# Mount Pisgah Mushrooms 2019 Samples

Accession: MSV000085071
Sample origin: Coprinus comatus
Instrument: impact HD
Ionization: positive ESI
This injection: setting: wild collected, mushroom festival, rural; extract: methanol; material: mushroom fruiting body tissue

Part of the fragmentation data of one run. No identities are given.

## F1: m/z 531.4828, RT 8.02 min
 mass/charge    rel. int.
     531.483        10000
     529.444         1393
     529.381          728
     529.256          720
     528.312          876
     445.247          657
     365.099         1753
     321.193          704
     193.066         1017
     176.046          751

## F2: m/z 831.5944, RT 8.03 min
 mass/charge    rel. int.
     831.595        10000
     829.722          155
     829.580          127
     743.462          210
     739.436          213
     717.446          151
     692.615          232
     601.517          180
     132.076          374
      86.066          166

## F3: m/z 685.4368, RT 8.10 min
 mass/charge    rel. int.
     685.436        10000
     683.636          826
     683.592          521
     682.275          417
     665.632          382
     622.030          583
     575.498         1460
     300.277          348
     297.117          367
     123.017          540

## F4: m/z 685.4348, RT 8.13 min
 mass/charge    rel. int.
     685.440        10000
     683.636         1092
     683.403          394
     622.027          489
     575.503         1051
     571.468          365
     333.234          419
     307.175          365
     195.082          349
     176.046          365

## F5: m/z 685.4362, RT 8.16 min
 mass/charge    rel. int.
     685.437        10000
     683.619          942
     683.437          478
     682.270          407
     575.503         1379
     571.481          392
     333.234          762
     282.268          770
     193.061          400
     123.014          512

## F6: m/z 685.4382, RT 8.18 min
 mass/charge    rel. int.
     685.434        10000
     683.628         1079
     683.560          589
     683.365          354
     575.499         1201
     333.233         1333
     327.329          383
     209.062          416
     135.052          324
      95.059          328

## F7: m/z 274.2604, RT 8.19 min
 mass/charge    rel. int.
     274.260        10000
     256.249         2180
     254.236          600
     233.118          427
     212.223          417
     191.067          544
     106.059         2051
     105.043          453
      88.046          991
      70.032          407

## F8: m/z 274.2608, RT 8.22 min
 mass/charge    rel. int.
     274.260        10000
     257.254          522
     256.247         1118
     255.242          240
     254.235          423
     230.231          370
     106.058          902
     105.042          328
     100.048          484
      88.044          451

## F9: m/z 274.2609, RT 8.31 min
 mass/charge    rel. int.
     274.261        10000
     257.254          320
     256.249         1361
     254.235          551
     230.230          334
     212.216          370
     191.068          632
     149.049          317
     106.058          876
      88.046          609

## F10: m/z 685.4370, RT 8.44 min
 mass/charge    rel. int.
     685.437        10000
     575.497           53

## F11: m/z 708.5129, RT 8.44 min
 mass/charge    rel. int.
     665.460         1004
     664.460         3992
     663.454         8013
     608.395         3835
     607.391         8062
     552.331         3464
     551.327        10000
     496.262         2527
     495.263         9473
     439.198         1315

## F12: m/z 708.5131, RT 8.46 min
 mass/charge    rel. int.
     665.459         1063
     664.457         3518
     663.453         6733
     608.395         3853
     607.391        10000
     552.330         3794
     551.326         9863
     496.266         3098
     495.261         9170
     439.197         1409

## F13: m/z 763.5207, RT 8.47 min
 mass/charge    rel. int.
     761.613          601
     761.501          583
     760.478          723
     603.533          513
     575.499         1490
     551.331          554
     184.050          480
     176.046          530
     104.078         1072
     101.043        10000

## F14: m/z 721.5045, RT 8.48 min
 mass/charge    rel. int.
     719.458          499
     718.454          548
     686.441          869
     685.437        10000
     663.453          945
     623.497          468
     621.487          501
     607.391         1261
     551.324         1113
     495.263         1279

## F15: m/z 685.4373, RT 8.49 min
 mass/charge    rel. int.
     685.437        10000
     683.598           50

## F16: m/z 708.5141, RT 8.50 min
 mass/charge    rel. int.
     664.457         3459
     663.454         7354
     609.396          867
     608.393         4414
     607.391         8994
     552.331         3647
     551.327        10000
     496.266         2683
     495.263         7251
     439.198         1133

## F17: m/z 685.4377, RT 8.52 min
 mass/charge    rel. int.
     685.438        10000

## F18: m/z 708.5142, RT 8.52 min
 mass/charge    rel. int.
     665.460         1003
     664.459         3950
     663.454         7490
     608.395         4270
     607.391         9272
     552.331         3914
     551.326        10000
     496.265         2527
     495.263         8154
     439.197         1498

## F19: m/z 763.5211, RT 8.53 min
 mass/charge    rel. int.
     575.494          555
     551.323          433
     104.079         1082
     102.044         1005
     101.043        10000

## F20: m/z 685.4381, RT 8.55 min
 mass/charge    rel. int.
     685.438        10000

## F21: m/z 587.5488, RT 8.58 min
 mass/charge    rel. int.
     587.546        10000
     585.449          314
     367.177          224
     365.094          246
     223.076          182
     192.988          168
     184.961          293
     181.069          279
     176.043          286
     123.018          246

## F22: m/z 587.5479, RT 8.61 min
 mass/charge    rel. int.
     587.548        10000
     585.525          180
     585.437          255
     311.287          162
     295.108          168
     237.095          246
     184.960          200
     181.063          176
     176.044          385
     162.030          204

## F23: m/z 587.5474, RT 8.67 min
 mass/charge    rel. int.
     587.548        10000
     585.527          177
     585.282          196
     277.096          158
     195.081          196
     184.965          304
     181.067          278
     179.085          215
     176.043          205
     133.993          162

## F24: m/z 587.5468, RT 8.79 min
 mass/charge    rel. int.
     587.545        10000
     585.524          327
     193.067          183
     191.009          167
     184.960          250
     176.046          391
     162.026          157
     137.034          187
     133.993          232
     105.042          185

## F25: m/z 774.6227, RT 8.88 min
 mass/charge    rel. int.
     739.434          457
     708.643         1364
     707.638         4944
     706.634        10000

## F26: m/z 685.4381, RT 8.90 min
 mass/charge    rel. int.
     685.437        10000
     683.630          833
     667.646         1797
     666.638         3347
     648.642          559
     300.278         2122
     283.267          997
     282.266         4199
     265.241          825
     264.254         1467

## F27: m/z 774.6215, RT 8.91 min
 mass/charge    rel. int.
     728.621          476
     708.641         1035
     707.639         5815
     706.636        10000

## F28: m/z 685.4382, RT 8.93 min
 mass/charge    rel. int.
     685.438        10000
     667.641         1853
     666.642         4001
     648.633         1613
     300.279         2048
     283.264          665
     282.267         5347
     265.240         1360
     264.256         2646
     252.256          710

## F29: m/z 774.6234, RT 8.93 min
 mass/charge    rel. int.
     708.643         1461
     707.640         4624
     706.635        10000

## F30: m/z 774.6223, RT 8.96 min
 mass/charge    rel. int.
     728.623          401
     708.641         1246
     707.636         5176
     706.635        10000

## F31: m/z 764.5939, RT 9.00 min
 mass/charge    rel. int.
     708.638         1039
     707.635         5146
     706.634        10000
     163.987          406
     101.043          903
      80.919          745

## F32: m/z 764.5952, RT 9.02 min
 mass/charge    rel. int.
     761.500          424
     708.638         1240
     707.637         5020
     706.634        10000
     123.016          479
     101.043          712

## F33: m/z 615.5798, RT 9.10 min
 mass/charge    rel. int.
     615.578        10000
     613.530          197
     613.344          283
     559.504          158
     501.195          223
     223.080          210
     221.093          154
     176.045          385
     162.029          161
     133.997          161

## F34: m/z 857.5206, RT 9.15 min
 mass/charge    rel. int.
     857.519         2261
     597.484          553
     576.503          732
     575.503         1489
     284.010          673
     283.006        10000

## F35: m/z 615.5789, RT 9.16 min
 mass/charge    rel. int.
     615.581        10000
     613.559          209
     613.322          151
     612.321          112
     176.043          165
     162.026          256
     146.895          110
     133.994          114
     123.016          162
     101.041          152

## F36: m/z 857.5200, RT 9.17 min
 mass/charge    rel. int.
     857.518         2219
     597.484          563
     576.505          763
     575.502         1659
     284.009          742
     283.006        10000

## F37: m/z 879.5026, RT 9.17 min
 mass/charge    rel. int.
     879.501         9531
     575.501         1453
     304.988          980
     287.980          762
     286.978        10000
     283.007          550

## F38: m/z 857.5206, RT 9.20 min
 mass/charge    rel. int.
     857.520         2350
     597.484          486
     576.506          754
     575.502         1633
     284.010          756
     283.006        10000

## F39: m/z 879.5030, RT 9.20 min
 mass/charge    rel. int.
     879.502        10000
     575.501          656
     304.988          760
     287.982          576
     286.978         9346
     283.007          545

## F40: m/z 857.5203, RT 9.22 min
 mass/charge    rel. int.
     857.519         2211
     597.484          529
     576.508          702
     575.502         1573
     284.010          738
     283.006        10000

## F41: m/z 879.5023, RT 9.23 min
 mass/charge    rel. int.
     879.502        10000
     304.989         1110
     287.982          693
     286.978         9932
     283.007          629

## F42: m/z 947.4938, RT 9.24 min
 mass/charge    rel. int.
     947.504         2255
     881.511         1584
     880.504         5391
     879.502        10000
     611.234         1356
     575.505          454
     337.264          815
     308.962          921
     286.978         3591

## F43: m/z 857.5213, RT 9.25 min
 mass/charge    rel. int.
     857.521         2034
     597.487          551
     576.507          598
     575.503         1569
     284.009          721
     283.006        10000

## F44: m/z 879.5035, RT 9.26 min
 mass/charge    rel. int.
     879.503         9912
     304.989         1089
     287.981          988
     286.978        10000
     283.007          687

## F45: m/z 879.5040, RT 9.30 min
 mass/charge    rel. int.
     879.502         9014
     763.427          454
     601.517          418
     575.508          711
     304.989          955
     287.983          858
     286.978        10000
     283.004         1298

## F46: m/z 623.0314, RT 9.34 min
 mass/charge    rel. int.
     623.031        10000
     558.018         2943
     541.008         1046
     540.005         9844
     477.985         3521
     475.987         1821
     455.980         1332
     413.969         1094
     393.963         1683
     331.944         1245

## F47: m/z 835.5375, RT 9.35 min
 mass/charge    rel. int.
     577.510         1153
     576.506         5005
     575.502        10000
     313.262          455
     263.223          535
     239.222          754

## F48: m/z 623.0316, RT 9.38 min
 mass/charge    rel. int.
     623.032        10000
     558.015         2588
     540.003         8241
     477.985         3066
     475.989         1563
     455.980         1502
     415.966          969
     413.971         1012
     393.963         1624
     331.943          899

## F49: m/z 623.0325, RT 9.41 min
 mass/charge    rel. int.
     623.032        10000
     558.015         2505
     540.004         8207
     477.984         3615
     475.989         2050
     455.981         1565
     415.967         1105
     413.971         1336
     393.964         1885
     331.942          991

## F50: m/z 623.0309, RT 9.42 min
 mass/charge    rel. int.
     623.031        10000
     558.013         3423
     540.004         8993
     477.984         2738
     475.991         1842
     455.984         1318
     415.967          883
     413.971          910
     393.964         1965
     331.943         1035

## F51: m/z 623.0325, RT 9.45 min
 mass/charge    rel. int.
     623.032        10000
     558.016         2474
     540.004         8754
     477.985         2524
     475.990         1508
     455.981         1500
     415.967         1039
     413.970         1067
     393.962         1847
     331.943          846

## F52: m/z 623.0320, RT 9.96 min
 mass/charge    rel. int.
     623.032        10000
     558.015         3257
     540.004         9362
     477.985         3625
     475.988         1820
     455.982         1843
     415.966         1434
     413.969         1039
     393.962         2463
     331.944         1002

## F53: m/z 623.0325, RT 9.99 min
 mass/charge    rel. int.
     623.032        10000
     558.014         3071
     540.005         8762
     477.985         3535
     475.989         1929
     455.983         1816
     415.965         1284
     413.970         1392
     393.964         1921
     331.944         1150

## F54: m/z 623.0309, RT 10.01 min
 mass/charge    rel. int.
     623.031        10000
     558.015         2977
     540.003         9277
     477.985         3494
     475.989         2087
     455.983         1852
     415.965         1764
     413.970         1238
     393.964         2022
     331.943         1055
